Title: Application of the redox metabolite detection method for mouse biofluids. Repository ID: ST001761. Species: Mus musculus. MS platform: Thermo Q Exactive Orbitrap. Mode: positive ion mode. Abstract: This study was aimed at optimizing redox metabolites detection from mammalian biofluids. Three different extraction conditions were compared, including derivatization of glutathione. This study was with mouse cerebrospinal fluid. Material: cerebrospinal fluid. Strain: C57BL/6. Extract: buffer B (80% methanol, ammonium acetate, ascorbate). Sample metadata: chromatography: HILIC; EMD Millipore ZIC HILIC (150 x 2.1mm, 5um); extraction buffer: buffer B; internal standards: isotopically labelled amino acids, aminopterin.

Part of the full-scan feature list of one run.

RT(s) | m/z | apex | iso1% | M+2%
414 | 128.953 | 4.7e5 | - | -
414 | 185.165 | 9.1e4 | - | -
414 | 144.927 | 8.6e4 | - | -
416 | 114.091 | 4.6e5 | - | -
416 | 173.056 | 9.2e4 | - | -
419 | 118.086 | 2.2e5 | - | -
420 | 74.096 | 2.5e6 | - | -
420 | 204.087 | 1.0e5 | - | -
420 | 139.018 | 8.8e4 | - | -
420 | 203.139 | 8.4e4 | - | -
422 | 170.092 | 2.4e5 | 9 | -
423 | 124.100 | 8.8e5 | - | -
423 | 118.086 | 2.6e5 | 7 | -
423 | 244.079 | 1.0e5 | - | -
425 | 77.091 | 2.0e5 | - | -
425 | 177.051 | 1.3e5 | - | -
431 | 122.084 | 7.7e5 | - | -
432 | 172.980 | 8.9e4 | - | -
435 | 130.159 | 8.3e5 | - | -
435 | 254.971 | 9.3e4 | - | -
437 | 150.998 | 5.3e5 | 4 | -
438 | 279.006 | 1.3e5 | - | -
444 | 130.159 | 9.9e5 | - | -
446 | 122.084 | 6.8e6 | - | -
446 | 74.096 | 2.8e6 | - | -
446 | 182.081 | 6.5e5 | - | -
446 | 116.071 | 4.3e5 | 7 | -
446 | 247.092 | 3.2e5 | 9 | -
446 | 75.076 | 2.2e5 | - | -
446 | 121.081 | 2.1e5 | - | -
446 | 136.076 | 1.4e5 | 16 | -
446 | 113.071 | 9.2e4 | - | -
446 | 236.072 | 8.6e4 | - | -
447 | 192.108 | 2.1e6 | - | -
447 | 114.091 | 4.8e5 | - | -
447 | 174.085 | 4.2e5 | - | -
447 | 145.099 | 4.0e5 | - | -
447 | 165.054 | 1.8e5 | - | -
449 | 74.096 | 1.9e6 | - | -
449 | 130.067 | 1.0e5 | - | -
450 | 236.014 | 2.7e5 | - | -
450 | 191.105 | 1.5e5 | - | -
450 | 127.076 | 9.0e4 | - | -
452 | 145.099 | 4.0e5 | - | -
453 | 130.067 | 1.1e5 | - | -
456 | 218.987 | 1.0e5 | - | -
459 | 189.087 | 1.8e5 | 8 | -
459 | 122.081 | 1.4e5 | - | -
459 | 175.071 | 9.1e4 | - | -
467 | 162.112 | 6.1e5 | - | -
472 | 284.196 | 1.0e5 | - | -
473 | 212.095 | 1.6e6 | 8 | -
473 | 261.108 | 1.9e5 | - | -
475 | 74.096 | 2.6e6 | - | -
475 | 203.066 | 4.6e5 | 7 | -
475 | 185.055 | 1.5e5 | - | -
475 | 249.108 | 9.2e4 | - | -
476 | 89.034 | 1.1e6 | - | -
476 | 130.159 | 7.9e5 | - | -
476 | 114.091 | 5.2e5 | - | -
476 | 284.981 | 1.6e5 | - | -
478 | 162.112 | 1.5e6 | 7 | -
478 | 225.048 | 1.2e5 | - | -
479 | 74.096 | 2.5e6 | - | -
480 | 160.133 | 1.2e5 | - | -
480 | 263.000 | 1.1e5 | - | -
482 | 104.071 | 2.3e5 | - | -
482 | 188.035 | 2.0e5 | - | -
482 | 317.032 | 1.7e5 | - | -
482 | 352.054 | 1.4e5 | - | -
482 | 326.125 | 1.3e5 | - | -
482 | 297.039 | 8.4e4 | - | -
483 | 172.067 | 5.9e6 | - | -
483 | 74.096 | 3.3e6 | - | -
483 | 166.053 | 2.2e6 | 6 | 5
483 | 181.008 | 1.2e6 | - | -
483 | 154.043 | 5.2e5 | - | -
483 | 171.064 | 2.8e5 | - | -
483 | 174.063 | 2.8e5 | - | -
483 | 190.107 | 2.5e5 | - | -
483 | 175.108 | 2.4e5 | - | -
483 | 149.027 | 2.2e5 | - | -
483 | 311.028 | 1.8e5 | - | -
483 | 297.097 | 1.2e5 | - | -
485 | 194.049 | 5.2e5 | - | -
485 | 298.093 | 5.1e5 | 8 | -
485 | 303.049 | 4.0e5 | 9 | -
485 | 325.031 | 2.8e5 | - | -
485 | 295.050 | 1.6e5 | 18 | 17
485 | 194.084 | 1.3e5 | - | -
485 | 302.052 | 1.1e5 | - | -
486 | 497.046 | 1.2e5 | 16 | -
486 | 491.029 | 1.0e5 | - | -
488 | 333.010 | 2.0e5 | - | -
491 | 130.159 | 8.1e5 | - | -
491 | 339.027 | 4.4e5 | - | -
492 | 196.982 | 8.3e4 | - | -
495 | 276.144 | 9.9e4 | - | -
497 | 277.089 | 1.1e5 | - | -
500 | 205.068 | 8.3e5 | 8 | -
503 | 130.159 | 7.5e5 | - | -
511 | 130.159 | 7.4e5 | - | -
511 | 128.953 | 2.1e5 | - | -
511 | 144.982 | 1.6e5 | - | -
512 | 203.066 | 1.8e5 | - | -
514 | 74.096 | 2.7e6 | - | -
514 | 225.048 | 1.0e5 | - | -
515 | 310.113 | 3.8e5 | 12 | -
517 | 263.073 | 3.6e5 | - | -
517 | 194.117 | 3.4e5 | - | -
517 | 274.092 | 1.8e5 | 13 | -
517 | 219.097 | 1.6e5 | - | -
517 | 292.102 | 1.5e5 | 17 | -
517 | 354.076 | 1.1e5 | - | -
518 | 114.091 | 5.2e5 | - | -
518 | 332.094 | 3.3e5 | 13 | -
520 | 125.076 | 5.4e5 | - | -
521 | 164.029 | 8.9e4 | - | -
523 | 441.162 | 1.7e6 | 22 | -
523 | 120.065 | 9.3e5 | 5 | -
523 | 102.055 | 1.3e5 | - | -
523 | 74.060 | 9.1e4 | - | -
523 | 139.018 | 8.6e4 | - | -
524 | 521.381 | 1.0e5 | - | -
527 | 165.088 | 7.0e6 | - | -
527 | 114.091 | 5.4e5 | - | -
527 | 177.050 | 1.1e5 | - | -
529 | 156.077 | 3.8e6 | 7 | -
529 | 187.070 | 1.2e6 | - | -
529 | 178.058 | 7.0e5 | 6 | -
529 | 110.071 | 1.4e5 | - | -
530 | 118.079 | 8.9e5 | - | -
530 | 234.077 | 6.5e5 | 9 | -
530 | 164.085 | 3.2e5 | - | -
530 | 164.091 | 1.4e5 | - | -
530 | 493.349 | 9.1e4 | - | -
530 | 180.978 | 8.8e4 | - | -
532 | 90.055 | 5.3e5 | - | -
532 | 302.070 | 1.3e5 | - | -
532 | 165.051 | 9.2e4 | - | -
533 | 154.059 | 1.9e5 | - | -
533 | 383.115 | 1.5e5 | - | -
533 | 219.026 | 1.2e5 | - | -
533 | 136.048 | 9.9e4 | - | -
535 | 203.052 | 4.2e6 | 7 | 1
535 | 244.079 | 4.1e5 | 9 | -
535 | 132.066 | 1.1e5 | - | -
536 | 133.074 | 2.7e5 | - | -
536 | 132.081 | 1.8e5 | 17 | 50
536 | 132.071 | 1.7e5 | - | -
538 | 132.077 | 3.0e7 | 0 | -
538 | 90.055 | 8.2e5 | 4 | -
538 | 114.066 | 1.6e5 | - | -
539 | 133.080 | 1.1e6 | 8 | -
539 | 307.026 | 6.8e5 | 7 | -
539 | 391.101 | 4.2e5 | 14 | -
539 | 94.062 | 2.6e5 | - | -
539 | 132.072 | 2.1e5 | - | -
539 | 132.082 | 2.0e5 | 8 | 45
539 | 306.029 | 1.9e5 | - | -
539 | 253.964 | 1.2e5 | - | -
539 | 390.105 | 1.1e5 | - | -
539 | 255.145 | 1.1e5 | - | -
539 | 132.084 | 9.3e4 | 18 | 97
541 | 258.110 | 3.7e5 | 9 | -
541 | 586.092 | 8.9e4 | - | -
541 | 495.075 | 8.6e4 | - | -
542 | 390.051 | 9.7e4 | 30 | -
544 | 406.029 | 1.1e5 | - | -
545 | 84.044 | 6.8e5 | - | -
545 | 231.982 | 4.6e5 | 7 | -
545 | 130.044 | 1.4e5 | - | -
547 | 159.998 | 3.9e5 | - | -
547 | 169.986 | 3.1e5 | - | -
547 | 440.976 | 2.1e5 | 23 | -
548 | 126.022 | 1.1e6 | 3 | 5
548 | 130.044 | 2.6e5 | - | -
548 | 129.066 | 1.6e5 | - | -
548 | 217.129 | 1.4e5 | - | -
548 | 148.004 | 1.2e5 | - | -
550 | 114.091 | 5.6e5 | - | -
550 | 130.054 | 1.5e5 | - | -
550 | 131.047 | 1.4e5 | - | -
550 | 225.053 | 1.2e5 | - | -
551 | 84.044 | 1.1e6 | - | -
551 | 101.071 | 3.3e5 | - | -
551 | 147.070 | 3.0e5 | - | -
551 | 130.045 | 2.4e5 | - | -
551 | 147.081 | 1.7e5 | - | -
551 | 400.033 | 1.4e5 | - | -
551 | 338.036 | 1.1e5 | - | -
551 | 365.086 | 1.1e5 | - | -
551 | 147.084 | 1.1e5 | - | -
551 | 147.124 | 8.5e4 | - | -
553 | 147.076 | 4.1e7 | 6 | 1
553 | 130.050 | 3.4e7 | 5 | 1
553 | 148.073 | 3.1e5 | - | -
553 | 316.054 | 1.1e5 | - | -
554 | 169.058 | 6.1e6 | 6 | -
554 | 171.076 | 2.9e5 | 10 | -
554 | 130.046 | 1.8e5 | - | -
554 | 102.055 | 9.0e4 | - | -
556 | 74.096 | 4.3e6 | - | -
556 | 185.032 | 5.1e5 | - | -
556 | 147.082 | 2.6e5 | - | -
556 | 130.055 | 2.3e5 | - | -
556 | 315.127 | 1.6e5 | - | -
556 | 337.096 | 1.1e5 | - | -
556 | 337.108 | 1.1e5 | - | -
556 | 315.114 | 9.2e4 | - | -
556 | 210.072 | 9.2e4 | - | -
557 | 191.040 | 1.3e6 | 5 | -
557 | 151.048 | 9.8e5 | 6 | -
557 | 152.032 | 5.4e5 | 9 | -
557 | 359.091 | 2.3e5 | 11 | -
557 | 147.068 | 1.1e5 | - | -
557 | 331.092 | 9.8e4 | - | -
557 | 353.074 | 9.5e4 | - | -
557 | 226.049 | 9.3e4 | - | -
559 | 207.014 | 1.1e5 | - | -
560 | 114.091 | 5.5e5 | - | -
560 | 234.077 | 2.9e5 | - | -
560 | 213.022 | 1.4e5 | - | -
562 | 139.123 | 2.4e5 | - | -
562 | 102.128 | 2.0e5 | - | -
563 | 74.096 | 4.3e6 | - | -
569 | 144.927 | 1.1e5 | - | -
571 | 128.953 | 6.5e5 | - | -
572 | 139.018 | 1.2e5 | - | -
577 | 114.091 | 4.6e5 | - | -
577 | 227.114 | 2.3e5 | 12 | -
578 | 74.096 | 2.6e6 | - | -
578 | 162.076 | 9.5e4 | - | -
580 | 150.014 | 2.3e5 | - | -
581 | 154.074 | 9.2e5 | - | -
581 | 106.050 | 2.5e5 | - | -
581 | 148.060 | 1.3e5 | - | -
581 | 198.038 | 1.1e5 | - | -
583 | 136.064 | 1.6e5 | - | -
583 | 110.057 | 1.0e5 | - | -
590 | 74.096 | 3.0e6 | - | -
590 | 184.073 | 1.5e5 | - | -
590 | 139.018 | 1.2e5 | - | -
592 | 183.019 | 1.5e5 | - | -
593 | 139.055 | 2.9e5 | - | -
595 | 198.085 | 3.0e5 | - | -
596 | 176.103 | 4.7e5 | 6 | -
596 | 159.076 | 3.5e5 | 9 | -
596 | 139.123 | 2.7e5 | 10 | -
596 | 97.991 | 1.4e5 | - | -
596 | 113.107 | 9.5e4 | - | -
598 | 128.953 | 5.8e5 | - | -
598 | 114.091 | 5.1e5 | - | -
602 | 123.040 | 2.0e5 | - | -
604 | 74.096 | 3.9e6 | - | -
604 | 241.129 | 5.8e5 | 10 | -
604 | 156.077 | 5.5e5 | 7 | -
604 | 139.123 | 2.3e5 | - | -
606 | 166.071 | 2.0e6 | 6 | 1
606 | 210.035 | 1.7e5 | - | -
608 | 276.118 | 2.6e5 | 14 | -
608 | 212.043 | 2.4e5 | - | -
613 | 128.953 | 6.6e5 | - | -
613 | 139.123 | 2.5e5 | - | -
615 | 164.067 | 1.2e5 | - | -
615 | 202.921 | 1.2e5 | - | -
617 | 232.129 | 9.5e4 | - | -
626 | 249.045 | 4.9e5 | - | -
626 | 271.027 | 1.8e5 | - | -
626 | 139.018 | 1.3e5 | - | -
628 | 244.964 | 1.7e5 | - | -
628 | 277.139 | 1.3e5 | - | -
632 | 150.998 | 4.9e5 | - | -
632 | 222.982 | 2.6e5 | 7 | -
632 | 422.975 | 1.1e5 | - | -
635 | 130.159 | 4.1e5 | - | -
648 | 139.018 | 1.2e5 | - | -
652 | 252.992 | 9.9e5 | 6 | -
652 | 114.091 | 4.5e5 | - | -
652 | 233.149 | 1.4e5 | - | -
652 | 268.966 | 9.2e4 | - | -
654 | 181.008 | 5.8e5 | - | -
654 | 482.997 | 3.5e5 | 14 | -
654 | 231.011 | 1.6e5 | - | -
654 | 476.979 | 1.6e5 | 18 | -
654 | 504.980 | 1.2e5 | - | -
654 | 162.998 | 8.5e4 | - | -
661 | 221.998 | 1.7e5 | - | -
663 | 274.974 | 1.8e5 | - | -
665 | 74.096 | 2.2e6 | - | -
665 | 114.091 | 4.6e5 | - | -
667 | 139.018 | 1.4e5 | - | -
670 | 128.953 | 3.7e5 | - | -
674 | 104.107 | 8.8e5 | 6 | -
678 | 128.953 | 4.9e5 | - | -
687 | 139.018 | 1.4e5 | - | -
689 | 142.948 | 8.6e4 | - | -
698 | 156.948 | 1.7e5 | - | -
705 | 114.091 | 4.5e5 | - | -
709 | 619.166 | 3.4e5 | 22 | 10
711 | 142.939 | 3.3e5 | - | -
711 | 139.018 | 1.4e5 | - | -
713 | 164.920 | 3.6e5 | - | -
713 | 262.887 | 1.5e5 | - | -
718 | 114.091 | 4.7e5 | - | -
724 | 139.018 | 1.3e5 | - | -
724 | 136.950 | 9.7e4 | - | -
735 | 128.953 | 8.4e5 | - | -
742 | 74.096 | 1.6e6 | - | -
757 | 128.953 | 9.1e5 | - | -
762 | 123.040 | 2.0e5 | - | -
768 | 128.953 | 9.0e5 | - | -
768 | 189.160 | 2.7e5 | 12 | -
768 | 139.018 | 1.3e5 | - | -
775 | 114.091 | 4.8e5 | - | -
777 | 191.139 | 1.9e5 | 11 | -
777 | 116.071 | 9.4e4 | - | -
799 | 128.953 | 9.2e5 | - | -
799 | 97.991 | 1.2e5 | - | -
821 | 128.953 | 9.5e5 | - | -
834 | 128.953 | 8.9e5 | - | -
843 | 191.077 | 1.4e5 | - | -
846 | 169.095 | 8.8e4 | - | -
848 | 147.113 | 1.2e6 | 8 | -
848 | 130.086 | 6.7e5 | - | -
848 | 155.127 | 6.2e5 | - | -
851 | 137.103 | 2.5e5 | - | -
852 | 74.096 | 1.7e6 | - | -
860 | 74.096 | 2.2e6 | - | -
864 | 139.018 | 1.5e5 | - | -
866 | 128.953 | 8.8e5 | - | -
868 | 74.096 | 2.2e6 | - | -
874 | 74.096 | 2.6e6 | - | -
875 | 128.953 | 9.0e5 | - | -
877 | 74.096 | 1.7e6 | - | -
877 | 136.950 | 1.3e5 | - | -
881 | 175.119 | 3.3e6 | 7 | -
887 | 185.127 | 3.6e6 | - | -
887 | 114.091 | 5.0e5 | - | -
887 | 184.124 | 1.8e5 | - | -
887 | 97.991 | 1.3e5 | - | -
889 | 207.109 | 9.2e4 | - | -
890 | 139.018 | 1.2e5 | - | -
898 | 128.953 | 9.0e5 | - | -
899 | 74.096 | 1.6e6 | - | -
902 | 139.018 | 1.3e5 | - | -
905 | 114.091 | 4.9e5 | - | -
913 | 128.953 | 9.0e5 | - | -
916 | 139.123 | 2.4e5 | - | -
917 | 74.096 | 2.0e6 | - | -
929 | 139.018 | 1.1e5 | - | -
938 | 128.953 | 8.4e5 | 1 | -
941 | 74.096 | 2.7e6 | - | -
943 | 114.091 | 5.0e5 | - | -
943 | 139.123 | 3.8e5 | - | -
943 | 190.107 | 1.7e5 | - | -
943 | 194.085 | 9.8e4 | - | -
952 | 114.091 | 5.0e5 | - | -
952 | 162.076 | 1.5e5 | - | -
957 | 128.953 | 8.3e5 | - | -
958 | 74.096 | 1.8e6 | - | -
958 | 162.929 | 1.1e5 | - | -
960 | 139.018 | 1.1e5 | - | -
961 | 128.953 | 7.9e5 | - | -
966 | 139.018 | 1.1e5 | - | -
967 | 74.096 | 2.1e6 | - | -
969 | 128.953 | 8.0e5 | - | -
973 | 139.123 | 3.6e5 | - | -
987 | 139.123 | 3.6e5 | - | -
990 | 128.953 | 7.6e5 | 2 | -
1002 | 114.091 | 4.9e5 | - | -
1014 | 139.123 | 3.3e5 | - | -
1020 | 139.123 | 3.3e5 | - | -
1024 | 139.018 | 1.1e5 | - | -
1024 | 274.994 | 1.1e5 | - | -
1026 | 208.118 | 1.2e5 | - | -
1027 | 374.903 | 1.7e5 | - | -
1029 | 128.953 | 7.0e5 | - | -
1030 | 97.991 | 1.2e5 | - | -
1033 | 139.123 | 3.3e5 | - | -
1039 | 139.018 | 8.9e4 | - | -
1046 | 114.091 | 5.0e5 | - | -
1052 | 139.018 | 1.1e5 | - | -
1053 | 143.040 | 3.3e5 | - | -
1062 | 139.123 | 3.6e5 | - | -
1068 | 197.017 | 1.6e5 | - | -
1070 | 257.967 | 8.5e4 | - | -
1074 | 351.937 | 1.1e5 | - | -
1077 | 139.123 | 3.2e5 | - | -
1077 | 274.944 | 1.4e5 | - | -
1079 | 113.107 | 1.6e5 | 11 | -
1079 | 132.077 | 9.1e4 | - | -
1080 | 139.018 | 9.3e4 | - | -
1088 | 297.960 | 1.3e5 | - | -
1092 | 128.953 | 7.6e5 | - | -
1094 | 139.123 | 3.1e5 | - | -
1095 | 233.967 | 1.1e5 | - | -
1103 | 198.001 | 2.0e5 | - | -
1106 | 128.953 | 8.6e5 | - | -
1107 | 139.123 | 3.4e5 | - | -
